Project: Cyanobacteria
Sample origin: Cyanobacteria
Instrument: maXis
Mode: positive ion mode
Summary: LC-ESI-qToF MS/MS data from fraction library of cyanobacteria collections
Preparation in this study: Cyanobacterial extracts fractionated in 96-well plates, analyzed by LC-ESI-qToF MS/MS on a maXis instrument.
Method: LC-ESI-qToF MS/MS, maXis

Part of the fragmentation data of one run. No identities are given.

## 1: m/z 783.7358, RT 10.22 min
158.9663 / 8
189.0136 / 6
235.2001 / 7
243.9443 / 8
245.1100 / 7
270.9835 / 7
287.1046 / 7
301.1403 / 15
310.1659 / 7
312.2932 / 6
362.9338 / 9
390.2561 / 8
390.3504 / 7
393.2959 / 100
394.3002 / 22
396.4042 / 7
397.3437 / 7
413.2642 / 60
414.2692 / 16
434.2814 / 8
458.2895 / 6
460.9257 / 7
485.8029 / 7
625.3639 / 7
647.8746 / 7
671.8455 / 10
714.5309 / 7
738.8270 / 6

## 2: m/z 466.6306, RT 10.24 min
154.0597 / 77
172.1171 / 72
184.8997 / 68
202.0862 / 62
215.0911 / 68
237.1235 / 59
265.9602 / 100
296.1395 / 52
313.1483 / 52
373.2179 / 78
379.1340 / 54
411.3552 / 67
423.2563 / 64
424.3418 / 67
442.1205 / 80
447.2942 / 74
463.2739 / 67
463.3142 / 70
463.7661 / 61
464.1568 / 57
464.2406 / 49
464.2811 / 57
464.3456 / 36

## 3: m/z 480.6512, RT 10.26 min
145.0760 / 45
160.1191 / 47
170.0554 / 63
203.1732 / 56
217.2114 / 48
228.2574 / 47
270.3369 / 43
371.8265 / 42
395.1365 / 45
411.7293 / 52
413.2652 / 100
414.2751 / 82
420.3618 / 56
441.3121 / 68
447.7643 / 55
453.3027 / 50
477.2917 / 40
477.7396 / 42
478.3182 / 48
478.3573 / 45

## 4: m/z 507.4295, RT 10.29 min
141.0703 / 58
142.0599 / 63
199.0925 / 58
227.1640 / 59
242.2793 / 49
254.2737 / 55
254.2959 / 50
258.2888 / 81
288.9268 / 55
289.1873 / 56
298.3095 / 49
320.2321 / 73
326.9072 / 62
331.1734 / 60
351.1720 / 71
426.2479 / 68
435.2379 / 51
437.2202 / 78
437.2494 / 58
439.1487 / 55
439.2696 / 100
441.2971 / 69
448.8926 / 58
459.2348 / 60
470.2790 / 56
496.3257 / 71
504.8330 / 59
505.3301 / 68

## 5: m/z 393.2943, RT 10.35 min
149.0223 / 100
167.0358 / 53
172.1101 / 42
226.9460 / 75
244.1615 / 45
252.8813 / 43
313.1697 / 51
315.3354 / 36
325.0804 / 40
346.7859 / 35
349.1817 / 48
356.0678 / 56
391.2049 / 35
391.3208 / 40

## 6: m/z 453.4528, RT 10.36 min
184.8936 / 63
189.0176 / 66
316.1628 / 44
316.2229 / 52
339.1782 / 46
371.1641 / 58
377.3345 / 44
381.1512 / 44
381.2950 / 48
383.2012 / 47
386.2474 / 30
387.1687 / 51
398.7291 / 51
411.1048 / 49
413.2719 / 100
414.2754 / 71
450.0965 / 53
451.2172 / 70
451.3926 / 32

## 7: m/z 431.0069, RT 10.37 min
107.9337 / 8
111.0735 / 7
120.0382 / 6
133.0910 / 7
149.0206 / 6
158.9631 / 24
172.0940 / 7
215.1788 / 6
226.9501 / 100
268.2315 / 7
294.9348 / 10
297.0678 / 6
298.2693 / 8
311.2893 / 7
312.2822 / 7
350.0998 / 6
362.1072 / 5
362.9308 / 7
365.0704 / 8
365.1198 / 6
366.1027 / 7
367.3588 / 8
397.7473 / 6
399.2209 / 6
411.3095 / 7
415.2462 / 6
416.2609 / 7
429.3204 / 15

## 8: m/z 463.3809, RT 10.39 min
139.9865 / 30
158.9614 / 37
161.0984 / 39
177.1157 / 34
190.0407 / 37
211.0918 / 28
213.1260 / 32
221.1329 / 39
222.1074 / 60
226.9495 / 100
232.1283 / 45
240.0802 / 33
242.2835 / 39
274.2249 / 41
281.1646 / 41
349.1883 / 39
357.1453 / 30
381.3368 / 27
393.2066 / 58
394.2078 / 36
424.3445 / 29
427.2758 / 30
431.2750 / 28
441.4540 / 36
461.3548 / 21

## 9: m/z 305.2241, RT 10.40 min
139.0723 / 42
224.0065 / 56
300.8799 / 37
302.7950 / 39
303.1025 / 100
303.1537 / 33

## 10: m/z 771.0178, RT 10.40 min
108.0785 / 25
158.9624 / 44
213.0797 / 16
226.9475 / 100
229.1068 / 17
265.9569 / 15
294.9387 / 26
296.9105 / 15
297.1743 / 15
303.1864 / 17
320.8602 / 23
362.9358 / 67
368.8771 / 19
430.9134 / 29
441.2912 / 16
497.2976 / 17
498.9081 / 25
513.7289 / 19
525.8272 / 15
545.7878 / 18
566.8928 / 34
570.8786 / 17
594.9986 / 17
703.8770 / 15
726.0195 / 17
758.2479 / 15
769.3615 / 16
769.4385 / 33

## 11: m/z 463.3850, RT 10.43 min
158.9589 / 53
174.0704 / 53
177.0919 / 46
188.9725 / 48
189.1230 / 45
226.9543 / 100
242.2773 / 52
256.9534 / 49
303.2140 / 64
326.1387 / 42
327.0701 / 42
362.9255 / 47
373.2015 / 47
373.7130 / 53
393.2179 / 92
394.3025 / 45
396.8510 / 47
417.8972 / 45
428.3568 / 52
452.2974 / 55
461.2950 / 32
461.3558 / 42
461.8175 / 45

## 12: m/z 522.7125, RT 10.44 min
145.0267 / 49
183.2128 / 44
184.8925 / 100
185.0461 / 51
271.3133 / 45
315.9073 / 50
320.8638 / 67
321.8712 / 37
338.3717 / 40
355.1552 / 44
365.1768 / 44
386.9995 / 41
388.8475 / 36
389.8543 / 60
395.1919 / 60
417.7061 / 53
427.2926 / 41
452.3567 / 36
453.2840 / 42
455.3556 / 90
456.8707 / 54
467.3542 / 39
482.2948 / 40
483.3178 / 43
519.2001 / 40
520.3466 / 42
520.4249 / 48
520.6065 / 40

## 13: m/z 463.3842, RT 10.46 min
157.1253 / 60
158.9688 / 51
167.0673 / 52
199.0992 / 81
226.9493 / 100
252.9945 / 48
258.8834 / 60
259.2389 / 61
277.1817 / 60
325.0399 / 51
326.8217 / 45
326.9548 / 54
359.2061 / 52
383.2312 / 45
389.2140 / 60
391.1281 / 69
393.2177 / 86
394.2074 / 48
396.0070 / 50
415.1843 / 45
423.3178 / 55
430.3786 / 69
444.3935 / 70
461.1653 / 39
461.2824 / 56
461.3555 / 65

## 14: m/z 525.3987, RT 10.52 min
121.1052 / 33
184.8880 / 100
184.9201 / 34
193.1956 / 24
253.1766 / 27
253.8736 / 33
256.9550 / 24
280.2063 / 33
283.1785 / 33
298.3468 / 25
320.8565 / 45
327.1981 / 28
388.8595 / 44
389.2991 / 24
401.1008 / 24
440.3412 / 24
455.3352 / 28
456.8437 / 29
478.3251 / 31
479.3353 / 28
481.3865 / 43
522.2818 / 43
522.3591 / 25
522.5844 / 75
523.3080 / 55
523.4147 / 27
523.6027 / 90
525.3916 / 52

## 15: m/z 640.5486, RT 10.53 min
158.0956 / 59
171.0604 / 59
218.1559 / 69
232.9095 / 96
238.0534 / 57
249.3131 / 54
268.9677 / 63
271.0856 / 56
283.2622 / 87
287.1399 / 69
299.1240 / 64
305.1245 / 87
333.9413 / 54
352.8886 / 54
382.2762 / 53
430.9307 / 60
437.3318 / 56
465.2131 / 57
472.9485 / 66
499.3170 / 59
570.3685 / 73
575.3786 / 67
611.4413 / 69
636.4200 / 63
636.9421 / 73
637.4537 / 54
638.4782 / 100
638.5147 / 87

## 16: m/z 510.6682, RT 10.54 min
158.9625 / 25
173.0309 / 20
184.8931 / 20
226.9499 / 52
247.1658 / 20
256.2624 / 32
258.2729 / 22
284.2880 / 20
286.3180 / 20
306.8916 / 36
308.8885 / 25
309.2222 / 22
310.8373 / 22
359.3735 / 23
369.1406 / 20
399.3548 / 29
452.3597 / 31
453.8167 / 20
459.3097 / 23
467.2971 / 21
471.3232 / 19
492.5421 / 21
493.5509 / 24
507.3332 / 21
507.8110 / 100
508.3252 / 49
508.5612 / 38
508.8235 / 20

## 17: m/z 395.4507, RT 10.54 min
119.0839 / 12
133.1001 / 7
135.1196 / 7
145.1023 / 7
147.1126 / 7
159.1181 / 6
173.1275 / 8
189.0148 / 7
189.1625 / 7
200.1464 / 6
217.2019 / 8
227.1697 / 7
255.2070 / 8
256.2189 / 7
264.7512 / 7
271.0890 / 7
275.2811 / 7
299.1654 / 7
308.0756 / 6
325.2898 / 7
331.1765 / 7
351.3430 / 6
354.3218 / 7
379.3486 / 6
391.3552 / 9
393.2098 / 100
393.2627 / 6
393.2903 / 10

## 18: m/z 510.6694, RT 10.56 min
126.0640 / 32
158.9597 / 34
226.2645 / 31
226.9504 / 79
233.0974 / 30
254.2852 / 29
265.9565 / 32
269.8286 / 28
282.3136 / 34
287.1698 / 29
306.8946 / 49
310.9946 / 36
320.8687 / 32
327.1976 / 28
366.8992 / 34
376.8678 / 28
443.3081 / 29
447.7914 / 34
477.2806 / 29
487.8143 / 34
492.5762 / 49
507.3188 / 63
507.8050 / 60
508.2482 / 36
508.2796 / 34
508.3304 / 58
508.5436 / 100
508.7911 / 30

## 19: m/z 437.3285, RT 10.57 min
126.0886 / 58
184.8850 / 100
210.0389 / 61
320.8616 / 84
321.8639 / 57
330.1375 / 57
353.2807 / 55
369.2278 / 70
375.0237 / 51
396.3100 / 64
419.1937 / 58
434.2988 / 51
435.2260 / 62
435.2572 / 52
435.3423 / 68

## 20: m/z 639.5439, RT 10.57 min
129.9858 / 38
158.9636 / 39
165.0222 / 42
199.0974 / 47
200.0981 / 36
213.1852 / 35
226.9511 / 87
227.9617 / 35
243.1867 / 55
243.9382 / 43
265.9694 / 40
269.0546 / 38
283.2662 / 100
293.2031 / 36
310.9139 / 35
330.9044 / 40
331.8824 / 41
345.1969 / 42
357.1395 / 42
359.0900 / 38
416.2737 / 40
499.8988 / 38
548.7598 / 45
553.3024 / 61
558.2580 / 44
569.3043 / 74
607.8687 / 51
616.3754 / 36

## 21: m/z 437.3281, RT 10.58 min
119.0772 / 44
123.0463 / 49
135.0061 / 60
144.0992 / 54
157.0813 / 49
184.8928 / 56
204.0922 / 59
231.0938 / 51
233.1127 / 56
251.1289 / 46
252.8789 / 79
253.8797 / 100
265.9597 / 55
285.8160 / 55
310.3073 / 48
319.0821 / 44
320.8584 / 60
339.1718 / 56
371.2418 / 58
372.2546 / 46
375.2743 / 64
393.3330 / 66
403.8280 / 56
430.9053 / 53
434.3155 / 58
435.3037 / 50
435.4732 / 51
435.7473 / 51

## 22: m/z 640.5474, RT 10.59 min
90.9795 / 100
141.0864 / 57
149.1296 / 65
158.9622 / 50
174.9387 / 60
232.9851 / 51
283.2618 / 61
288.0878 / 46
288.9192 / 52
300.9848 / 56
332.0601 / 46
350.8764 / 51
373.1919 / 57
401.9190 / 55
411.1461 / 49
505.2383 / 65
505.8468 / 56
553.2933 / 65
566.8852 / 50
570.3124 / 47
570.8574 / 55
571.3168 / 89
577.3746 / 52
594.5403 / 49
624.1457 / 47
630.6647 / 62
638.4979 / 67
638.9516 / 51

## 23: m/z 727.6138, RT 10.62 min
133.0802 / 28
149.0591 / 23
184.8902 / 24
207.1337 / 32
220.2118 / 31
226.9495 / 25
256.9675 / 24
263.1224 / 39
270.9760 / 25
327.9179 / 28
337.8539 / 24
341.0837 / 26
346.7774 / 23
353.8046 / 25
361.1976 / 100
362.9298 / 31
430.9144 / 38
453.7905 / 24
457.2473 / 28
457.8262 / 25
594.0019 / 28
594.8218 / 27
618.1899 / 30
644.3497 / 27
657.3654 / 24
663.5473 / 28
690.8702 / 26
723.4944 / 26

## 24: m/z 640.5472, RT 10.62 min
151.9689 / 72
156.0705 / 68
194.1230 / 83
197.9676 / 60
200.9576 / 62
215.1274 / 74
226.9446 / 100
238.0940 / 60
242.9263 / 62
246.8683 / 74
261.1275 / 65
295.1382 / 69
306.8993 / 63
363.9478 / 75
437.1856 / 65
447.8969 / 72
457.2218 / 69
467.3050 / 66
530.3014 / 75
558.2535 / 66
560.0084 / 71
569.3345 / 62
576.8733 / 62
603.3689 / 66
620.6313 / 65
631.5045 / 60
637.3936 / 62
638.2578 / 71

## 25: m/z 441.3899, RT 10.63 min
129.0461 / 43
157.1211 / 43
168.0546 / 50
168.1398 / 46
180.1802 / 39
191.0881 / 37
241.0905 / 37
260.8862 / 43
275.1065 / 38
306.8964 / 100
315.1488 / 44
316.1422 / 39
326.9132 / 44
330.7704 / 40
350.2764 / 43
360.8793 / 38
395.3321 / 64
406.2184 / 45
415.0647 / 51
430.7606 / 37
438.2341 / 64
438.4969 / 68
438.7844 / 45
439.2153 / 38
439.2473 / 49
439.3083 / 46
439.3397 / 92
439.4882 / 44

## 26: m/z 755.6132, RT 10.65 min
226.9506 / 8
694.3554 / 6
695.3503 / 8
696.3574 / 8
710.3800 / 22
711.3759 / 100
712.3795 / 68
713.3804 / 18
714.3810 / 6

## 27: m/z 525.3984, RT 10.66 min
184.8886 / 76
185.8849 / 39
189.0779 / 41
226.9481 / 70
252.8840 / 47
259.0905 / 42
265.9605 / 54
282.3157 / 37
304.2567 / 36
306.8862 / 44
320.8611 / 100
321.8613 / 59
388.8401 / 36
419.2194 / 37
423.2828 / 35
457.3124 / 34
458.3598 / 44
477.5734 / 34
488.3697 / 50
489.3331 / 47
490.8176 / 49
503.1176 / 39
511.2462 / 53
511.3677 / 36
522.5884 / 93
523.2947 / 40
523.3799 / 39
523.5941 / 34

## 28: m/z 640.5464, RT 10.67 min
122.0928 / 50
129.9885 / 60
166.0903 / 57
179.1727 / 60
219.2126 / 67
222.1448 / 52
227.2090 / 60
232.9858 / 49
281.9514 / 49
283.2578 / 100
284.2682 / 49
287.1235 / 64
301.1411 / 51
304.9686 / 60
349.2282 / 56
351.2316 / 51
388.8484 / 47
413.3046 / 53
430.9122 / 72
463.2418 / 58
474.9203 / 57
501.2849 / 51
569.3166 / 47
603.4488 / 55
608.4889 / 65
630.8164 / 64
637.4655 / 72
638.5012 / 94

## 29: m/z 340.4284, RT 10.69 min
240.2398 / 98
272.9768 / 100
284.1144 / 78

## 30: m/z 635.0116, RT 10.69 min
90.9703 / 9
158.9611 / 27
184.8882 / 8
200.9501 / 9
209.1268 / 8
226.9501 / 100
242.9274 / 6
265.1730 / 6
265.9577 / 9
275.1311 / 10
292.9320 / 7
298.1863 / 8
298.9289 / 9
323.0410 / 7
335.2528 / 8
359.1370 / 7
359.1860 / 7
362.9280 / 22
364.9294 / 8
430.9136 / 25
451.2065 / 7
469.9286 / 7
498.9005 / 44
501.8651 / 7
569.3092 / 9
631.4800 / 13
633.4114 / 12
633.4566 / 22

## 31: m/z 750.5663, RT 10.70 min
693.3471 / 6
709.3799 / 100
710.3833 / 50
711.3802 / 60
712.3818 / 26
713.3839 / 5

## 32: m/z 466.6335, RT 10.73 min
120.9872 / 35
127.1458 / 59
129.9862 / 29
149.0207 / 32
149.1008 / 35
226.9492 / 49
229.0693 / 35
242.2792 / 58
265.9656 / 74
332.8229 / 33
335.9593 / 31
337.1457 / 34
353.7981 / 34
373.2198 / 46
380.1323 / 35
385.1780 / 33
399.2201 / 32
401.8124 / 31
427.2815 / 60
428.2837 / 44
442.3107 / 35
449.3858 / 43
463.2707 / 76
463.7706 / 35
464.2773 / 43
464.3114 / 100
464.7719 / 56
464.9720 / 29

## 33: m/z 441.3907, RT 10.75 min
171.1150 / 46
173.0805 / 40
189.0174 / 43
226.0463 / 43
226.9500 / 38
238.9023 / 34
240.8963 / 37
265.9600 / 36
267.1555 / 29
273.1303 / 34
287.1230 / 35
309.1975 / 34
315.1599 / 62
319.2139 / 42
340.3163 / 31
346.7814 / 34
353.2287 / 34
371.1501 / 29
399.3625 / 37
400.9626 / 46
409.7679 / 48
422.3083 / 34
426.3784 / 34
430.3277 / 46
438.2322 / 60
439.2355 / 100
439.3087 / 32
439.3521 / 53

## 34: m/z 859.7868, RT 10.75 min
226.9470 / 8
265.9698 / 6
441.2976 / 100
442.3000 / 47
443.3052 / 5
857.4758 / 4

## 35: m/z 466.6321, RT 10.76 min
105.0658 / 57
107.9654 / 47
149.0495 / 45
226.9530 / 31
264.9291 / 37
265.9587 / 96
275.1598 / 55
287.2578 / 44
297.1587 / 37
343.2444 / 47
353.8086 / 46
394.2179 / 41
401.9313 / 38
413.8015 / 40
419.3245 / 45
430.9305 / 38
450.9935 / 47
463.0653 / 60
463.1681 / 43
463.2834 / 100
463.7833 / 60
464.3015 / 89

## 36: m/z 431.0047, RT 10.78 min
90.9756 / 8
107.0471 / 7
133.0961 / 6
139.8905 / 7
147.1194 / 8
149.0152 / 7
158.9646 / 19
184.8889 / 6
226.9510 / 100
227.9510 / 11
244.1680 / 8
271.1865 / 7
294.9395 / 9
362.9212 / 8
365.3264 / 8
384.3374 / 7
386.8208 / 7
391.3068 / 8
394.3609 / 8
397.3451 / 18
399.3496 / 6
402.0860 / 7
412.3683 / 21
413.3716 / 8
415.2479 / 11
429.1628 / 9
429.2458 / 7
429.3188 / 18

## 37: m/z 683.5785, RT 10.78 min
158.9606 / 49
215.0016 / 48
226.9485 / 100
258.9612 / 44
263.1212 / 47
265.9667 / 66
305.1480 / 45
320.8719 / 55
336.9214 / 44
341.9252 / 42
347.8894 / 46
362.9079 / 43
399.2899 / 62
402.9802 / 56
418.9243 / 42
430.9115 / 56
454.8204 / 48
498.3779 / 43
498.9289 / 54
525.2814 / 44
550.8540 / 52
557.4067 / 46
597.6437 / 45
613.3372 / 88
650.3834 / 51
679.6134 / 46
680.4564 / 64
681.3042 / 53

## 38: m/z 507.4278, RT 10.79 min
147.0759 / 17
184.2005 / 17
186.8946 / 17
222.9987 / 19
226.9510 / 30
276.1568 / 21
282.3175 / 30
286.3126 / 26
294.9464 / 23
295.8903 / 20
310.2753 / 17
315.1521 / 18
322.8674 / 21
337.1808 / 18
421.2326 / 23
437.2337 / 32
437.4970 / 24
438.2257 / 27
441.3000 / 100
442.3022 / 95
443.3263 / 18
459.2230 / 21
483.3283 / 18
492.5464 / 30
493.5479 / 17
496.3190 / 18
504.3999 / 21
505.3332 / 26

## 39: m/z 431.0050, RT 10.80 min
133.0893 / 5
149.0177 / 5
158.9636 / 18
189.0909 / 4
226.9504 / 100
227.9561 / 10
232.2020 / 5
252.8793 / 7
254.9426 / 4
289.2234 / 6
320.8631 / 7
327.0102 / 5
329.1799 / 5
329.3063 / 5
359.4367 / 5
362.9178 / 5
370.1687 / 4
397.2293 / 5
397.3315 / 5
415.2561 / 5
428.3466 / 4
429.1704 / 5
429.2370 / 6
429.3145 / 24

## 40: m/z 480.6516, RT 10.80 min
132.9860 / 6
215.0630 / 5
226.9513 / 7
232.1232 / 7
248.1202 / 4
268.3043 / 6
270.3179 / 5
282.9402 / 6
300.8914 / 4
320.8685 / 5
338.1608 / 5
349.1451 / 7
369.2926 / 6
377.0839 / 4
407.2014 / 5
410.1337 / 4
413.1736 / 4
417.2321 / 5
437.3641 / 6
439.2762 / 4
441.2959 / 100
442.2989 / 24
443.2977 / 8
477.2754 / 4
477.7760 / 5
478.1544 / 5
478.2393 / 6

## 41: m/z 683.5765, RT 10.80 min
127.0399 / 39
155.1048 / 31
158.9621 / 52
197.9702 / 28
226.9494 / 100
228.1959 / 34
252.8754 / 30
265.0841 / 44
265.9644 / 33
297.2645 / 30
359.0370 / 33
366.3199 / 30
384.2854 / 30
391.2125 / 44
405.8414 / 42
419.2301 / 29
424.3422 / 29
437.2476 / 29
447.9196 / 33
461.2722 / 31
498.9158 / 33
504.2679 / 29
537.9159 / 32
547.9487 / 30
616.8889 / 31
679.4850 / 32
681.4773 / 30
681.8929 / 31

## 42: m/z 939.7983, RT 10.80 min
158.9610 / 23
174.9412 / 17
226.9533 / 100
283.2616 / 20
301.1745 / 17
352.8804 / 18
362.9247 / 30
372.9264 / 20
393.9170 / 26
419.3034 / 18
441.2852 / 37
442.2926 / 21
469.9277 / 17
472.2511 / 17
516.3588 / 22
518.8759 / 17
520.6041 / 19
522.5971 / 27
524.5842 / 24
525.3090 / 20
540.5912 / 17
605.1046 / 19
634.8808 / 22
665.0185 / 17
785.2966 / 21
799.7991 / 19
834.3322 / 22
904.2891 / 23

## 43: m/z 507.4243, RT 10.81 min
159.0298 / 11
210.1253 / 12
257.1012 / 10
276.1536 / 24
277.2525 / 10
371.1613 / 14
381.1773 / 11
391.1889 / 10
391.8188 / 10
395.1896 / 10
416.7770 / 10
417.7566 / 10
421.9927 / 10
427.3602 / 13
437.3308 / 10
438.2474 / 10
441.2970 / 100
442.2962 / 28
443.3014 / 11
459.2147 / 10
469.3612 / 18
482.3317 / 10
488.2579 / 13
492.5509 / 28
493.5631 / 12
504.3137 / 11
505.3361 / 18
505.4130 / 10

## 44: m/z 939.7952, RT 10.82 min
155.0328 / 25
158.9613 / 46
175.1437 / 28
226.9497 / 100
265.9633 / 48
281.9434 / 35
294.9291 / 31
362.9239 / 40
430.9110 / 64
441.3300 / 26
472.2723 / 31
473.1072 / 29
498.9047 / 56
521.3257 / 25
524.5613 / 39
538.9357 / 26
596.9528 / 30
619.3518 / 31
633.2295 / 34
633.7353 / 26
634.8699 / 30
636.8799 / 26
661.4072 / 66
690.0741 / 31
736.8430 / 28
787.8405 / 27
789.8021 / 37
935.6243 / 28

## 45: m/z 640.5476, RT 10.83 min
149.1341 / 49
158.9659 / 44
222.1437 / 40
226.9770 / 44
282.1773 / 44
283.2663 / 95
284.9147 / 43
312.2973 / 53
313.1910 / 46
371.1606 / 47
375.2003 / 46
389.2350 / 41
399.1904 / 47
503.0482 / 44
567.4575 / 44
569.3062 / 100
570.3203 / 55
571.3270 / 40
576.4321 / 42
593.2687 / 47
603.3726 / 44
608.3682 / 43
623.5283 / 42
637.1159 / 44
637.9398 / 49
638.2866 / 42
638.5303 / 87
638.6084 / 41

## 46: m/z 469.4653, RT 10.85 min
171.0836 / 18
172.0062 / 16
182.8907 / 21
197.9704 / 21
236.9869 / 19
243.2830 / 17
249.9695 / 16
264.9289 / 17
265.9627 / 41
266.9634 / 30
297.0933 / 17
318.8618 / 19
331.9840 / 21
334.8251 / 20
337.1484 / 17
344.0926 / 19
346.2070 / 17
359.8824 / 19
403.1566 / 20
422.3570 / 20
427.2761 / 17
435.3321 / 17
466.3205 / 22
466.5380 / 30
466.8448 / 30
466.9609 / 18
467.3646 / 100
467.5348 / 75

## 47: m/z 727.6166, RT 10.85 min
117.0277 / 41
200.1010 / 40
227.9557 / 39
242.9231 / 44
243.9352 / 41
252.8839 / 46
283.9286 / 48
292.1922 / 55
307.2201 / 44
311.2172 / 44
320.8636 / 100
370.3261 / 37
442.8616 / 38
446.3275 / 37
453.1803 / 37
459.8720 / 38
475.2919 / 41
521.9039 / 51
524.8271 / 76
566.8748 / 40
660.7978 / 39
676.8629 / 41
702.0865 / 41
710.3989 / 41
724.0083 / 45
724.5338 / 51
725.4214 / 58
725.5082 / 38

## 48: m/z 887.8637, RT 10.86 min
189.0801 / 8
226.9524 / 10
228.9603 / 8
242.9231 / 13
243.9383 / 10
303.1913 / 8
362.9313 / 17
417.2487 / 8
424.1131 / 9
431.9427 / 11
441.2976 / 100
441.3935 / 8
442.3001 / 29
452.2447 / 9
460.3287 / 8
466.5333 / 8
469.3684 / 51
470.3604 / 18
471.3593 / 12
560.2863 / 7
566.8904 / 10
583.8956 / 7
710.3883 / 8
711.3996 / 9
771.3310 / 8
821.9648 / 8
883.5170 / 7
885.5402 / 9

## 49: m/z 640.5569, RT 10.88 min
198.9627 / 42
201.0817 / 40
215.0515 / 47
226.9505 / 100
283.2635 / 81
294.9434 / 42
311.2966 / 41
330.2027 / 38
371.8094 / 40
373.3610 / 38
436.8778 / 40
449.1526 / 50
475.2572 / 42
493.8802 / 51
525.3597 / 50
569.3243 / 51
569.3656 / 41
570.3185 / 58
571.0333 / 51
573.1702 / 38
611.4357 / 42
628.3832 / 50
629.9703 / 48
637.3704 / 40
637.5541 / 52
637.9612 / 46
638.3634 / 52
638.3983 / 43

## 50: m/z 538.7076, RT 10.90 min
122.0914 / 39
198.9624 / 38
221.1602 / 46
226.9505 / 77
265.9626 / 58
268.3029 / 64
268.9627 / 42
270.9753 / 41
282.3176 / 57
282.3461 / 66
284.3306 / 38
286.3100 / 70
287.1188 / 45
336.9278 / 59
337.8459 / 38
355.1976 / 44
369.1546 / 44
388.8466 / 42
404.9797 / 41
453.7727 / 56
469.3064 / 46
474.3719 / 40
494.5530 / 39
520.5793 / 59
521.5865 / 64
535.3235 / 81
536.3235 / 100
536.5750 / 77

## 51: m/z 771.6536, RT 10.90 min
136.1109 / 13
149.1536 / 16
158.9624 / 34
171.8102 / 12
202.1040 / 14
214.1563 / 12
226.9505 / 100
265.9755 / 11
273.1691 / 15
295.1924 / 24
336.9249 / 12
348.3162 / 12
359.8590 / 11
362.9294 / 21
430.9120 / 65
431.9223 / 15
441.2882 / 15
441.3175 / 11
493.5433 / 13
498.9097 / 40
566.8903 / 33
621.5327 / 15
629.2174 / 13
633.2046 / 12
634.8808 / 17
768.5911 / 12
769.4651 / 18
769.5527 / 12
